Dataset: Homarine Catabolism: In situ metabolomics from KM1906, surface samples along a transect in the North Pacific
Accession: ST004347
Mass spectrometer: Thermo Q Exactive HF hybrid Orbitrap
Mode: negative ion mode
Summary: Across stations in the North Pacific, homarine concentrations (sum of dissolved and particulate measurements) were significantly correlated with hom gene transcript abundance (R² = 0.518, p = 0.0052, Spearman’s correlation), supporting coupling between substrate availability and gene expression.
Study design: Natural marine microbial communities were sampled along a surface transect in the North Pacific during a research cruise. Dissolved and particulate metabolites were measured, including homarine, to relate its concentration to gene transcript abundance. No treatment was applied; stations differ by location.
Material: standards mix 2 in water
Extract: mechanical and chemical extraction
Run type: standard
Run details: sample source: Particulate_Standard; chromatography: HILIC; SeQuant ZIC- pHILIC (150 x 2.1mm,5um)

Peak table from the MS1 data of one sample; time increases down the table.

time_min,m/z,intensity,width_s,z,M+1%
20.19,142.040,5.7e4,11,-,-
20.21,227.044,8.5e4,9,-,-
20.21,225.089,8.0e4,23,-,-
20.21,126.030,6.5e4,7,-,-
20.21,328.925,6.2e4,15,-,-
20.22,262.953,7.3e4,17,-,-
20.24,186.933,5.1e4,7,-,-
20.25,196.902,5.1e4,24,-,-
20.27,114.935,7.2e4,10,-,-
20.30,61.000,3.1e5,31,-,-
20.32,222.914,7.0e4,8,-,-
20.33,177.040,6.7e4,17,-,-
20.33,128.034,5.5e4,6,-,-
20.35,112.984,5.7e4,13,-,-
20.35,142.040,5.1e4,13,-,-
20.35,293.176,5.0e4,9,-,-
20.35,204.088,4.6e4,9,-,-
20.36,350.860,6.4e4,23,-,-
20.36,129.018,5.4e4,16,-,-
20.36,498.831,5.1e4,14,-,-
20.38,294.888,8.4e4,28,-,-
20.38,104.024,7.2e4,8,-,-
20.38,116.982,6.4e4,24,-,-
20.38,151.039,5.4e4,8,-,-
20.39,114.933,6.8e4,33,-,-
20.39,140.977,5.7e4,6,-,-
20.41,105.935,8.8e4,20,-,-
20.41,299.913,6.3e4,9,-,-
20.42,235.121,5.9e4,6,-,-
20.42,164.082,5.4e4,10,-,-
20.44,165.077,4.8e4,11,-,-
20.44,254.907,4.7e4,7,-,-
20.46,116.034,5.7e4,7,-,-
20.47,90.970,1.9e5,173,-,-
20.47,220.936,5.6e4,8,-,-
20.49,227.045,9.0e4,28,-,-
20.49,257.925,8.2e4,42,-,-
20.49,215.083,5.1e4,8,-,-
20.50,328.925,7.2e4,9,-,-
20.50,112.039,5.4e4,13,-,-
20.50,135.035,5.0e4,21,-,-
20.52,283.630,5.7e4,12,-,-
20.52,185.154,4.6e4,10,-,-
20.53,212.017,1.4e5,20,-,-
20.53,176.046,9.6e4,13,-,-
20.53,119.060,8.0e4,19,-,-
20.55,191.093,8.0e4,35,-,-
20.55,311.169,6.4e4,17,-,-
20.56,92.049,2.5e5,290,-,-
20.56,61.017,1.7e5,7,-,-
20.56,212.236,8.8e4,7,-,-
20.56,211.911,8.4e4,7,-,-
20.56,126.030,6.5e4,7,-,-
20.58,227.048,1.0e5,23,-,-
20.58,334.896,7.5e4,25,-,-
20.58,140.977,6.7e4,6,-,-
20.60,63.961,6.7e4,19,-,-
20.60,115.014,6.7e4,11,-,-
20.61,159.067,3.4e5,6,-,-
20.61,171.067,3.4e5,11,-,-
20.61,108.019,3.2e5,6,-,-
20.61,125.034,2.7e5,7,-,-
20.61,186.078,2.4e5,37,-,-
20.61,177.077,2.2e5,11,-,-
20.61,93.008,2.2e5,14,-,-
20.61,74.023,1.8e5,10,-,-
20.61,114.018,1.7e5,33,-,-
20.61,113.034,1.5e5,27,-,-
20.61,173.082,1.4e5,11,-,-
20.61,123.019,1.4e5,6,-,-
20.61,134.071,1.3e5,11,-,-
20.61,139.050,1.2e5,9,-,-
20.61,84.019,1.2e5,35,-,-
20.61,94.029,1.1e5,10,-,-
20.61,138.030,1.0e5,28,-,-
20.61,191.057,1.0e5,9,-,-
20.61,179.057,1.0e5,16,-,-
20.61,112.039,9.3e4,7,-,-
20.61,228.088,9.0e4,11,-,-
20.61,72.008,8.1e4,47,-,-
20.61,164.082,7.9e4,9,-,-
20.61,153.030,6.6e4,6,-,-
20.61,164.065,6.2e4,7,-,-
20.61,151.039,5.9e4,13,-,-
20.63,86.023,4.2e5,29,-,-
20.63,81.045,4.0e5,6,-,-
20.63,110.035,3.7e5,6,-,-
20.63,66.008,3.7e5,5,-,-
20.63,95.024,3.4e5,17,-,-
20.63,123.055,3.2e5,10,-,-
20.63,65.997,3.1e5,6,-,-
20.63,124.050,3.1e5,6,-,-
20.63,98.024,3.1e5,44,-,-
20.63,121.040,2.8e5,11,-,-
20.63,82.040,2.7e5,10,-,-
20.63,97.039,2.5e5,6,-,-
20.63,162.066,2.5e5,11,-,-
20.63,99.019,2.4e5,8,-,-
20.63,137.035,2.0e5,14,-,-
20.63,138.066,1.9e5,31,-,-
20.63,198.078,1.8e5,6,-,-
20.63,67.029,1.7e5,11,-,-
20.63,140.045,1.6e5,11,-,-
20.63,104.024,1.4e5,6,-,-
20.63,212.132,1.4e5,46,-,-
20.63,146.071,1.4e5,16,-,-
20.63,127.050,1.4e5,7,-,-
20.63,120.019,1.3e5,8,-,-
20.63,193.072,1.0e5,23,-,-
20.63,154.061,1.0e5,4,-,-
20.63,151.061,9.8e4,6,-,-
20.63,205.072,9.4e4,61,-,-
20.63,160.062,9.3e4,20,-,-
20.63,249.976,9.3e4,41,-,-
20.63,110.024,8.6e4,24,-,-
20.63,188.057,8.5e4,12,-,-
20.63,216.921,8.4e4,63,-,-
20.63,151.050,7.4e4,5,-,-
20.63,111.008,6.5e4,4,-,-
20.63,88.003,5.0e4,8,-,-
20.64,111.019,2.0e5,16,-,-
20.64,111.055,1.9e5,29,-,-
20.64,138.019,1.2e5,82,-,-
20.64,94.003,9.6e4,16,-,-
20.64,135.067,6.9e4,10,-,-
20.64,93.019,5.9e4,14,-,-
20.64,123.930,5.3e4,12,-,-
20.66,222.914,8.4e4,44,-,-
20.66,128.034,6.5e4,9,-,-
20.66,61.036,6.1e4,10,-,-
20.66,74.992,5.3e4,15,-,-
20.67,210.059,3.3e5,27,-,-
20.67,112.998,8.9e4,22,-,-
20.67,148.112,8.5e4,93,-,-
20.67,203.056,6.3e4,7,-,-
20.67,414.845,6.0e4,15,-,-
20.69,129.029,9.1e4,77,-,-
20.69,79.029,7.6e4,15,-,-
20.69,100.003,7.5e4,7,-,-
20.69,176.928,6.3e4,6,-,-
20.70,143.070,7.8e4,60,-,-
20.72,380.862,1.2e5,33,-,-
20.72,161.082,9.5e4,29,-,-
20.73,473.282,8.6e4,15,-,-
20.73,92.032,6.7e4,12,-,-
20.73,129.018,6.2e4,10,-,-
20.73,215.009,6.0e4,15,-,-
20.75,212.018,1.1e5,4,-,-
20.75,256.914,7.7e4,25,-,-
20.77,174.066,1.1e5,39,-,-
20.77,185.082,1.1e5,14,-,-
20.77,96.055,1.0e5,42,-,-
20.77,91.980,6.6e4,12,-,-
20.77,200.093,6.1e4,18,-,-
20.78,133.051,3.2e5,6,-,-
20.78,149.046,2.4e5,6,-,-
20.78,147.067,2.4e5,4,-,-
20.78,90.009,2.2e5,6,-,-
20.78,187.062,2.1e5,4,-,-
20.78,96.008,1.9e5,42,-,-
20.78,119.024,1.9e5,4,-,-
20.78,116.024,1.8e5,4,-,-
20.78,160.051,1.8e5,33,-,-
20.78,172.062,1.8e5,4,-,-
20.78,144.056,1.7e5,5,-,-
20.78,161.046,1.6e5,19,-,-
20.78,201.078,1.6e5,9,-,-
20.78,146.035,1.5e5,5,-,-
20.78,166.061,1.5e5,7,-,-
20.78,173.046,1.5e5,26,-,-
20.78,216.089,1.5e5,31,-,-
20.78,133.040,1.5e5,5,-,-
20.78,183.067,1.2e5,5,-,-
20.78,89.013,1.2e5,20,-,-
20.78,193.072,9.5e4,24,-,-
20.78,108.038,8.0e4,19,-,-
20.78,111.936,8.0e4,27,-,-
20.78,151.061,7.5e4,24,-,-
20.78,357.884,7.4e4,9,-,-
20.78,199.062,7.3e4,16,-,-
20.78,151.050,6.3e4,14,-,-
20.78,123.999,4.8e4,16,-,-
20.80,129.091,1.9e5,89,-,-
20.80,129.055,1.1e5,33,-,-
20.80,227.049,8.2e4,32,-,-
20.80,176.046,5.8e4,21,-,-
20.81,98.035,8.0e4,35,-,-
20.81,254.907,6.4e4,13,-,-
20.81,283.630,5.5e4,32,-,-
20.83,72.008,8.3e4,20,-,-
20.83,112.984,7.7e4,23,-,-
20.83,99.008,7.4e4,12,-,-
20.83,139.937,7.0e4,14,-,-
20.84,214.081,3.8e5,19,-,-
20.84,100.039,1.0e5,38,-,-
20.84,140.977,9.2e4,37,-,-
20.84,337.898,8.5e4,31,-,-
20.84,184.967,8.5e4,106,-,-
20.84,220.083,5.1e4,8,-,-
20.84,196.903,4.7e4,7,-,-
